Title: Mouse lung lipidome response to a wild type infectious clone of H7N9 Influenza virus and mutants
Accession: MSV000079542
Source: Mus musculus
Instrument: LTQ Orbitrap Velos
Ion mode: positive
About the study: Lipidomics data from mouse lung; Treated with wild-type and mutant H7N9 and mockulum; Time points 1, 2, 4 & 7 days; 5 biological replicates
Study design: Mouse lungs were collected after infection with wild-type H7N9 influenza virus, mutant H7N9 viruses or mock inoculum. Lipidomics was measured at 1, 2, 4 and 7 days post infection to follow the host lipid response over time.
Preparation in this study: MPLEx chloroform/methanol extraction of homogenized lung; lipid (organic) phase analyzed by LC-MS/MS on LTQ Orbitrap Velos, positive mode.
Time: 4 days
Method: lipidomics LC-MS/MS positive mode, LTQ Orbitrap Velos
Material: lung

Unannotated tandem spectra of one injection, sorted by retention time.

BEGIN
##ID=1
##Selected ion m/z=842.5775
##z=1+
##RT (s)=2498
(208.052,4)
(341.257,4)
(387.325,12)
(481.194,3)
(508.807,3)
(511.453,7)
(524.549,4)
(535.346,5)
(549.573,12)
(571.632,5)
(601.796,4)
(622.492,10)
(623.613,7)
(624.546,19)
(625.539,50)
(636.321,3)
(655.666,8)
(656.624,26)
(657.664,100)
(658.441,5)
(669.494,5)
(671.392,6)
(702.785,4)
(712.526,4)
(721.471,5)
(756.763,4)
(757.672,4)
(761.565,3)
(779.544,11)
(781.592,4)
(804.494,3)
(810.649,3)
(823.276,4)
(824.584,17)
(825.337,4)
(842.569,6)
END

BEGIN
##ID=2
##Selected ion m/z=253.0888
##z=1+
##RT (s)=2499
(59.075,56)
(109.021,3)
(121.149,2)
(123.091,2)
(127.001,2)
(132.990,5)
(137.162,3)
(143.051,4)
(147.011,3)
(151.055,9)
(163.005,2)
(169.113,12)
(177.152,5)
(179.207,7)
(193.050,25)
(194.971,85)
(197.146,11)
(207.221,19)
(210.982,100)
(217.108,24)
(225.075,2)
(235.141,84)
(236.105,3)
END

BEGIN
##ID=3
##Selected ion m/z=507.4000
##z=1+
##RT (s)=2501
(141.036,8)
(155.111,9)
(156.122,6)
(170.194,5)
(197.019,5)
(253.090,11)
(290.187,5)
(307.145,7)
(308.268,5)
(329.222,4)
(345.271,7)
(351.352,4)
(367.283,5)
(377.402,5)
(391.371,4)
(393.876,7)
(395.374,5)
(401.369,5)
(405.367,9)
(417.938,4)
(426.355,7)
(433.438,5)
(434.489,4)
(435.441,4)
(444.345,8)
(447.448,10)
(448.370,32)
(449.451,11)
(461.441,19)
(462.352,100)
(463.413,4)
(471.528,10)
(472.282,5)
(489.398,71)
(490.249,16)
(491.242,5)
END

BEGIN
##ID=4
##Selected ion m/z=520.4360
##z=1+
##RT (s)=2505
(139.027,8)
(193.029,5)
(211.108,7)
(227.011,20)
(271.042,8)
(285.160,7)
(299.077,12)
(333.400,9)
(339.395,14)
(342.972,8)
(344.386,9)
(365.288,10)
(367.137,8)
(383.066,14)
(390.384,8)
(407.139,7)
(418.208,8)
(419.502,7)
(421.142,10)
(425.273,16)
(439.231,11)
(445.168,16)
(447.368,23)
(457.281,12)
(460.488,8)
(461.466,6)
(475.255,100)
(476.448,7)
(477.124,10)
(478.425,18)
(493.334,5)
(502.370,64)
(503.486,33)
(504.207,15)
(505.449,7)
(511.953,11)
END

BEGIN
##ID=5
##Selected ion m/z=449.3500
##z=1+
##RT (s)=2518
(84.101,3)
(86.076,16)
(99.138,24)
(141.052,100)
(142.048,75)
(143.049,20)
(149.003,6)
(150.033,6)
(167.969,2)
(289.084,33)
(290.142,93)
(291.132,93)
(307.131,13)
(308.157,40)
(309.177,54)
(313.264,15)
(393.077,4)
(431.443,7)
(433.122,2)
(449.355,3)
END

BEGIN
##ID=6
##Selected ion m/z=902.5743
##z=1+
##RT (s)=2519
(286.944,100)
(455.350,22)
(456.362,42)
(469.380,23)
(470.365,21)
(487.427,8)
(514.350,7)
(598.307,11)
(599.608,27)
(601.628,10)
(603.558,40)
(605.347,18)
(618.259,7)
(641.689,10)
(642.592,20)
(648.242,6)
(651.562,7)
(661.727,8)
(674.315,6)
(717.639,12)
(727.433,6)
(737.766,7)
(762.159,9)
(765.897,11)
(784.019,6)
(800.659,17)
(804.718,7)
(811.559,7)
(815.492,31)
(817.615,96)
(839.861,7)
(842.507,17)
(857.583,8)
(866.543,9)
(884.704,57)
(885.699,32)
END

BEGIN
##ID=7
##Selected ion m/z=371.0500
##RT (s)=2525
(116.968,15)
(118.984,2)
(159.015,3)
(192.898,3)
(195.036,100)
(268.950,8)
(310.998,10)
(329.008,11)
(353.044,5)
(371.055,6)
END

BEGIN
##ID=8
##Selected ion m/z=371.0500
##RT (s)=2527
(128.939,16)
(146.957,13)
(161.013,3)
(194.970,21)
(237.165,2)
(241.104,13)
(259.125,41)
(268.743,5)
(294.945,11)
(311.025,10)
(325.287,5)
(326.254,3)
(328.965,100)
(329.931,2)
(353.074,26)
(354.142,4)
(355.043,27)
END

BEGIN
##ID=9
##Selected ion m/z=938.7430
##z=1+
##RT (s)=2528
(392.122,11)
(466.409,18)
(495.219,16)
(516.498,15)
(601.463,11)
(610.495,20)
(618.382,10)
(619.694,15)
(622.317,21)
(631.396,18)
(639.723,31)
(651.233,11)
(658.145,11)
(676.478,11)
(696.868,33)
(706.638,26)
(753.823,11)
(772.752,12)
(791.666,32)
(792.604,33)
(793.546,51)
(816.451,19)
(842.795,12)
(848.546,20)
(849.507,25)
(851.852,32)
(877.074,19)
(878.542,27)
(879.482,20)
(880.545,47)
(890.496,12)
(900.397,17)
(903.835,20)
(920.635,100)
(921.720,28)
(922.522,20)
END

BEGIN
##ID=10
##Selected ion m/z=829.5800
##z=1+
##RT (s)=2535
(184.047,10)
(203.049,8)
(219.084,100)
(221.975,4)
(231.009,4)
(313.222,4)
(363.118,9)
(465.482,3)
(524.329,4)
(525.267,10)
(569.481,3)
(597.549,3)
(599.495,9)
(600.514,3)
(630.555,3)
(644.580,18)
(645.500,4)
(675.503,9)
(688.573,3)
(710.811,3)
(727.485,2)
(728.433,5)
(729.470,3)
(731.566,3)
(741.537,9)
(742.496,10)
(750.340,3)
(755.611,3)
(766.713,5)
(769.364,14)
(770.557,11)
(771.636,5)
(784.582,5)
(786.018,3)
(810.822,6)
(811.614,14)
END

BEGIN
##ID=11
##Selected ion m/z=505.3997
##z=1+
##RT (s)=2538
(109.942,15)
(131.138,13)
(137.014,13)
(160.087,15)
(183.227,6)
(225.172,17)
(252.034,8)
(255.180,14)
(268.168,10)
(281.118,46)
(282.949,14)
(298.105,7)
(299.939,16)
(307.164,12)
(330.389,7)
(333.271,16)
(347.175,12)
(377.457,12)
(403.376,22)
(415.187,13)
(417.030,11)
(422.773,7)
(427.344,6)
(441.379,5)
(445.415,6)
(447.550,28)
(459.445,23)
(460.288,96)
(470.121,15)
(477.530,12)
(486.335,17)
(487.356,100)
(488.419,34)
(489.194,13)
(490.186,48)
(496.931,45)
END

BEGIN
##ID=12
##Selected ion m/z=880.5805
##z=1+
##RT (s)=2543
(258.091,22)
(287.874,2)
(550.594,2)
(565.384,2)
(575.491,100)
(576.473,3)
(582.651,2)
(599.359,3)
(607.554,2)
(623.607,47)
(624.522,6)
(681.525,4)
(693.698,2)
(695.559,10)
(779.516,26)
(793.510,22)
(794.623,5)
(817.702,5)
(820.674,5)
(822.705,6)
(834.577,2)
(848.612,4)
(862.629,9)
(863.846,7)
END

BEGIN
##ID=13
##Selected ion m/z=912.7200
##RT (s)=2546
(313.312,10)
(466.394,11)
(581.095,8)
(584.288,8)
(599.574,31)
(601.470,8)
(603.652,11)
(607.515,8)
(608.493,10)
(624.682,39)
(649.603,100)
(652.641,28)
(657.442,9)
(670.586,12)
(672.541,9)
(683.721,11)
(727.687,23)
(792.666,52)
(793.549,16)
(810.640,8)
(823.533,19)
(825.724,14)
(827.611,9)
(831.793,10)
(835.268,11)
(839.426,23)
(849.535,31)
(851.715,10)
(852.574,9)
(853.645,12)
(854.751,12)
(867.810,8)
(874.740,15)
(881.116,9)
(894.616,31)
(895.565,14)
END

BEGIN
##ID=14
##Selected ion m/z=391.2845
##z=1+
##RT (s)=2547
(113.086,34)
(148.991,100)
(167.014,18)
(261.002,22)
(279.158,96)
(346.241,2)
(373.304,7)
END

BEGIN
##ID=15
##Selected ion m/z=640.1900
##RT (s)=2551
(98.891,3)
(109.102,4)
(109.844,3)
(114.021,3)
(119.110,3)
(198.149,4)
(199.066,4)
(223.064,35)
(232.055,5)
(281.052,34)
(283.266,4)
(285.010,4)
(285.212,4)
(297.083,19)
(299.062,55)
(301.805,4)
(326.721,4)
(355.070,100)
(371.102,8)
(399.657,4)
(429.182,4)
(430.493,4)
(439.500,3)
(447.406,4)
(455.331,5)
(632.105,4)
END

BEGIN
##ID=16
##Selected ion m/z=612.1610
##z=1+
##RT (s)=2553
(98.904,3)
(101.970,3)
(149.045,22)
(167.056,4)
(194.770,3)
(221.085,25)
(222.084,5)
(223.064,48)
(225.043,19)
(225.178,3)
(239.095,12)
(239.944,3)
(240.096,4)
(267.001,5)
(281.052,53)
(282.047,5)
(283.049,7)
(285.010,33)
(286.010,10)
(287.007,18)
(299.062,57)
(300.061,4)
(301.059,7)
(346.975,4)
(355.070,100)
(356.071,26)
(357.067,63)
(367.219,3)
(402.983,12)
(403.081,3)
(417.034,10)
(420.994,8)
END

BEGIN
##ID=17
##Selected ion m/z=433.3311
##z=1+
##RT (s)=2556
(83.067,3)
(85.104,26)
(99.091,14)
(127.097,48)
(141.075,53)
(148.948,32)
(209.029,2)
(210.924,3)
(275.141,94)
(275.964,2)
(287.249,2)
(289.091,100)
(293.141,20)
(307.193,18)
(318.964,4)
(320.935,30)
(321.905,4)
(322.941,23)
(345.128,4)
(370.302,3)
(388.281,3)
(415.353,8)
(416.346,4)
END

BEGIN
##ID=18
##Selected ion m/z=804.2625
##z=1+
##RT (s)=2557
(184.067,3)
(206.967,5)
(223.010,8)
(267.005,5)
(281.040,45)
(297.021,15)
(341.054,9)
(355.081,43)
(371.061,46)
(389.009,8)
(429.082,56)
(445.072,52)
(503.109,100)
(519.113,25)
(523.210,5)
(524.320,3)
(619.616,3)
(741.092,66)
(786.586,3)
END

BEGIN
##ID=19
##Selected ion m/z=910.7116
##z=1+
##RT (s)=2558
(253.123,13)
(284.013,15)
(432.098,32)
(441.357,14)
(519.105,19)
(521.375,13)
(549.378,13)
(562.985,17)
(563.689,17)
(566.525,13)
(606.017,23)
(623.317,20)
(637.786,15)
(648.542,17)
(649.574,19)
(650.564,14)
(651.319,17)
(700.128,15)
(725.755,25)
(735.409,15)
(791.609,100)
(792.435,26)
(797.629,14)
(812.541,33)
(823.676,16)
(836.629,18)
(838.382,14)
(839.870,18)
(847.830,20)
(849.831,18)
(850.651,38)
(851.436,19)
(866.816,13)
(892.660,77)
(893.772,52)
(894.477,12)
END

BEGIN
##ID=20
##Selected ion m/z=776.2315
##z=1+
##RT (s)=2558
(104.983,5)
(135.974,4)
(149.046,8)
(167.897,4)
(184.073,100)
(185.077,8)
(217.111,4)
(223.063,9)
(281.052,13)
(285.011,16)
(299.060,13)
(325.791,5)
(341.017,6)
(355.070,39)
(359.028,16)
(468.244,5)
(544.406,5)
(556.501,5)
(626.012,5)
(723.804,5)
END

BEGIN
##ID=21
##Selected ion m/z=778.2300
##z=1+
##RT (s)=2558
(184.073,100)
(225.042,12)
(234.065,6)
(251.988,6)
(257.786,6)
(276.870,7)
(285.010,11)
(290.974,6)
(299.061,12)
(359.030,9)
(361.034,7)
(582.483,9)
(618.090,7)
(705.121,7)
END

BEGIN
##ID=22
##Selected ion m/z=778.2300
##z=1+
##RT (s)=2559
(184.098,5)
(267.081,3)
(281.070,9)
(282.042,3)
(282.993,6)
(297.133,5)
(298.063,3)
(299.177,5)
(341.041,3)
(355.050,8)
(356.108,5)
(357.076,8)
(371.146,14)
(372.131,6)
(373.111,12)
(389.111,3)
(429.108,11)
(430.152,9)
(431.163,13)
(445.044,7)
(446.149,6)
(447.156,16)
(503.173,11)
(504.167,11)
(505.144,38)
(519.204,3)
(520.229,3)
(521.163,7)
(606.661,3)
(727.041,2)
(741.673,9)
(742.580,16)
(743.199,100)
(760.708,2)
END

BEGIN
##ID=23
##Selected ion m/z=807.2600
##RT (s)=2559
(184.054,22)
(281.110,23)
(282.143,22)
(283.068,22)
(284.140,7)
(297.223,8)
(298.215,6)
(299.123,6)
(342.113,7)
(355.125,15)
(356.114,25)
(357.094,29)
(358.147,17)
(371.097,25)
(372.178,20)
(373.215,15)
(374.184,21)
(429.214,14)
(430.083,32)
(431.137,32)
(432.188,22)
(445.236,13)
(446.135,24)
(447.182,35)
(448.132,22)
(503.259,14)
(504.198,28)
(505.155,40)
(506.125,60)
(506.786,9)
(521.332,7)
(522.248,7)
(728.146,11)
(743.217,12)
(744.248,100)
(789.747,6)
END

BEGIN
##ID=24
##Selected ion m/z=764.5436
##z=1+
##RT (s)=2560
(184.119,10)
(199.118,11)
(273.141,5)
(349.407,13)
(404.750,5)
(419.273,4)
(433.445,9)
(481.295,12)
(487.318,8)
(508.047,7)
(509.533,8)
(524.215,11)
(530.441,4)
(547.623,4)
(575.590,53)
(577.804,7)
(579.575,89)
(592.721,28)
(618.567,8)
(623.629,45)
(624.307,13)
(629.577,6)
(630.970,7)
(635.564,12)
(640.592,13)
(665.548,7)
(674.565,15)
(683.707,6)
(690.462,12)
(704.812,7)
(706.224,6)
(719.749,44)
(721.559,6)
(722.752,7)
(746.560,100)
(747.523,48)
END

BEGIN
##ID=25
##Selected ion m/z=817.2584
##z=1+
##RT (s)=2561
(314.329,2)
(599.604,23)
(600.580,100)
(601.547,63)
(632.859,3)
(633.630,9)
(645.609,3)
(772.762,2)
(800.526,2)
END

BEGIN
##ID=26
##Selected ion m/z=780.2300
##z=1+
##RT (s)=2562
(184.047,7)
(281.039,6)
(282.054,5)
(283.014,6)
(284.073,4)
(299.053,4)
(356.150,6)
(357.102,8)
(358.098,3)
(371.128,5)
(372.034,5)
(373.090,14)
(374.108,6)
(375.159,5)
(391.045,5)
(430.155,5)
(431.050,12)
(432.064,5)
(433.091,7)
(446.167,4)
(447.154,11)
(448.100,5)
(449.200,7)
(504.129,7)
(505.079,26)
(506.120,7)
(507.094,19)
(521.320,4)
(523.159,4)
(639.485,4)
(721.668,5)
(729.088,4)
(743.433,5)
(745.069,100)
(761.597,4)
(762.575,7)
END

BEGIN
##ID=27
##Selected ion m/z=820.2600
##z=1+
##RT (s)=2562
(184.131,2)
(194.949,12)
(507.319,3)
(575.592,9)
(576.594,3)
(600.630,5)
(601.554,4)
(602.567,13)
(603.652,3)
(625.579,21)
(626.678,9)
(634.566,3)
(635.624,7)
(647.549,100)
(648.568,63)
(649.581,2)
(665.709,5)
(761.720,3)
(775.004,2)
(801.616,3)
(802.649,5)
END

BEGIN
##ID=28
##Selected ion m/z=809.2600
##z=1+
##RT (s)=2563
(183.989,39)
(281.028,13)
(282.050,16)
(282.999,27)
(284.007,13)
(343.186,29)
(356.041,13)
(357.020,23)
(358.072,22)
(371.170,12)
(372.085,18)
(373.108,27)
(374.093,23)
(375.098,16)
(431.101,26)
(432.098,31)
(433.140,14)
(434.202,11)
(447.173,16)
(448.079,29)
(449.077,13)
(479.242,11)
(505.155,35)
(506.143,32)
(507.032,39)
(508.202,40)
(522.210,14)
(523.209,11)
(623.563,56)
(624.541,100)
(637.477,59)
(655.554,12)
(745.254,25)
(746.126,92)
(790.726,15)
(791.662,16)
END

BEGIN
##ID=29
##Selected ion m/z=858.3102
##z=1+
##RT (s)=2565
(207.884,7)
(281.171,2)
(283.043,13)
(283.998,2)
(387.292,2)
(388.385,2)
(429.278,3)
(545.197,3)
(572.195,2)
(573.615,4)
(574.314,4)
(575.431,6)
(576.532,3)
(597.620,4)
(598.609,6)
(600.086,4)
(601.432,3)
(602.287,4)
(651.668,13)
(672.584,5)
(673.587,100)
(681.582,3)
(760.674,4)
(770.541,4)
(771.529,35)
(786.518,2)
(798.615,2)
(799.754,2)
(822.290,3)
(823.526,3)
(828.536,3)
(839.705,4)
(840.590,14)
(841.672,4)
END

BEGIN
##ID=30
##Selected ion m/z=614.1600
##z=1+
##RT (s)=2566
(281.039,10)
(281.985,4)
(283.022,9)
(297.042,9)
(298.122,7)
(299.028,16)
(300.142,3)
(301.013,3)
(355.095,5)
(356.097,4)
(357.069,11)
(358.080,2)
(359.119,3)
(371.130,5)
(372.210,3)
(373.056,8)
(375.116,3)
(551.378,3)
(579.359,2)
(595.303,3)
(597.045,100)
(597.716,3)
END

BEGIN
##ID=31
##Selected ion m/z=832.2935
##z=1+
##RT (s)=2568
(91.054,4)
(120.967,3)
(149.045,15)
(159.117,3)
(184.073,100)
(185.078,4)
(207.998,8)
(214.949,10)
(219.174,3)
(221.085,13)
(225.043,8)
(239.093,6)
(281.051,15)
(285.011,9)
(299.061,19)
(341.020,6)
(344.973,3)
(345.656,3)
(350.727,3)
(355.070,46)
(359.030,6)
(361.272,5)
(368.821,3)
(400.985,3)
(415.038,9)
(440.213,3)
(444.902,3)
(473.345,3)
(489.819,3)
(495.045,3)
(586.426,3)
(609.996,3)
(632.450,3)
(666.184,3)
(722.137,3)
(745.470,10)
END

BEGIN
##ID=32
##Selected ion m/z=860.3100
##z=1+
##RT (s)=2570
(185.999,2)
(207.936,5)
(286.006,3)
(314.321,3)
(340.264,2)
(341.311,3)
(343.253,3)
(553.438,2)
(575.875,4)
(599.582,29)
(600.586,12)
(601.353,2)
(622.337,3)
(624.788,2)
(653.655,8)
(657.611,4)
(675.494,100)
(677.127,2)
(687.167,3)
(688.467,5)
(692.588,3)
(761.783,5)
(773.593,18)
(786.475,2)
(798.538,2)
(800.443,6)
(801.547,4)
(802.658,16)
(803.324,3)
(815.744,4)
(822.392,3)
(824.664,6)
(830.391,4)
(841.772,9)
(842.529,25)
(844.013,5)
END

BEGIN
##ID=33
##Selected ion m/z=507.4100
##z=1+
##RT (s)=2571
(109.031,3)
(155.076,14)
(156.149,5)
(195.087,5)
(224.936,9)
(253.101,4)
(283.061,8)
(284.136,8)
(285.173,4)
(290.130,3)
(303.175,4)
(304.208,3)
(307.218,5)
(308.185,5)
(351.276,3)
(365.356,3)
(369.277,3)
(377.182,3)
(392.202,4)
(417.390,3)
(418.138,5)
(419.120,9)
(421.327,3)
(433.349,3)
(447.303,11)
(448.325,18)
(449.518,5)
(461.497,15)
(462.410,100)
(463.452,9)
(471.394,7)
(489.486,62)
(490.351,13)
(491.154,15)
(499.005,3)
(507.403,16)
END

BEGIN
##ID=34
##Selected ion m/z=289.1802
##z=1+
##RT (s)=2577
(95.099,6)
(101.051,6)
(103.128,3)
(106.143,34)
(107.109,21)
(125.090,7)
(133.171,3)
(135.116,5)
(141.155,6)
(146.085,8)
(159.131,4)
(161.199,6)
(167.210,9)
(172.004,4)
(172.960,6)
(174.178,8)
(175.199,13)
(187.233,8)
(191.197,9)
(192.956,5)
(197.110,13)
(203.091,4)
(205.137,30)
(212.070,15)
(217.276,7)
(229.137,20)
(231.129,4)
(235.196,15)
(244.265,7)
(247.274,11)
(253.190,14)
(254.118,8)
(261.317,9)
(271.196,100)
(272.184,33)
(272.946,19)
END

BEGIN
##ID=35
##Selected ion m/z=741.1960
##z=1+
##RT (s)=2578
(184.077,16)
(223.035,16)
(323.162,15)
(355.188,20)
(369.276,16)
(417.349,20)
(459.124,15)
(475.316,23)
(485.359,15)
(501.651,14)
(506.661,33)
(524.531,20)
(540.595,15)
(556.538,19)
(563.261,20)
(567.559,15)
(575.606,16)
(599.558,21)
(600.602,65)
(601.522,17)
(610.549,18)
(618.577,23)
(642.581,36)
(643.652,40)
(644.568,14)
(664.636,23)
(677.449,27)
(681.646,45)
(682.632,40)
(683.636,36)
(695.733,18)
(696.471,33)
(697.428,21)
(722.813,66)
(723.610,100)
(728.772,43)
END

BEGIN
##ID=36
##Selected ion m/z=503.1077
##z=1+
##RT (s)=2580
(147.066,7)
(149.045,100)
(167.056,21)
(221.085,21)
(225.042,2)
(239.095,8)
(281.051,63)
(283.032,2)
(299.062,81)
(326.966,13)
(341.018,11)
(344.976,48)
(359.029,14)
(399.004,3)
(415.036,18)
END

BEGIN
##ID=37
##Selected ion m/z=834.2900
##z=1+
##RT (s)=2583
(95.086,6)
(123.120,6)
(135.116,6)
(146.956,5)
(184.073,100)
(207.998,32)
(221.082,7)
(299.065,9)
(324.749,5)
(347.783,5)
(355.067,13)
(357.068,8)
(447.338,9)
(493.188,6)
(649.517,33)
(729.368,6)
(737.254,5)
(742.189,5)
(747.492,25)
END

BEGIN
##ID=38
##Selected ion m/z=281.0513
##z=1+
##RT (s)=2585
(109.132,2)
(111.100,3)
(113.050,2)
(143.108,2)
(151.076,4)
(153.031,3)
(175.097,4)
(179.181,4)
(183.104,3)
(193.119,3)
(197.137,4)
(203.167,3)
(207.055,9)
(209.228,4)
(211.271,2)
(221.073,100)
(223.144,2)
(235.168,7)
(239.243,7)
(245.207,18)
(253.117,3)
(262.142,3)
(263.242,60)
(264.255,7)
END

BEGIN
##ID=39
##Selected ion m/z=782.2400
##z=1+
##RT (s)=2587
(183.971,75)
(260.098,19)
(346.184,16)
(375.142,14)
(507.115,21)
(564.345,56)
(723.674,18)
(747.182,100)
(763.710,18)
(764.649,17)
END

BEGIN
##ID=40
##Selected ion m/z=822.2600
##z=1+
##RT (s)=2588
(120.966,5)
(124.037,2)
(125.000,4)
(184.074,100)
(185.077,7)
(195.003,36)
(196.007,6)
(197.008,6)
(222.014,25)
(257.149,2)
(313.275,3)
(448.346,2)
(459.250,6)
(483.253,4)
(627.518,3)
(648.748,2)
(649.511,5)
(748.381,3)
(766.426,3)
END
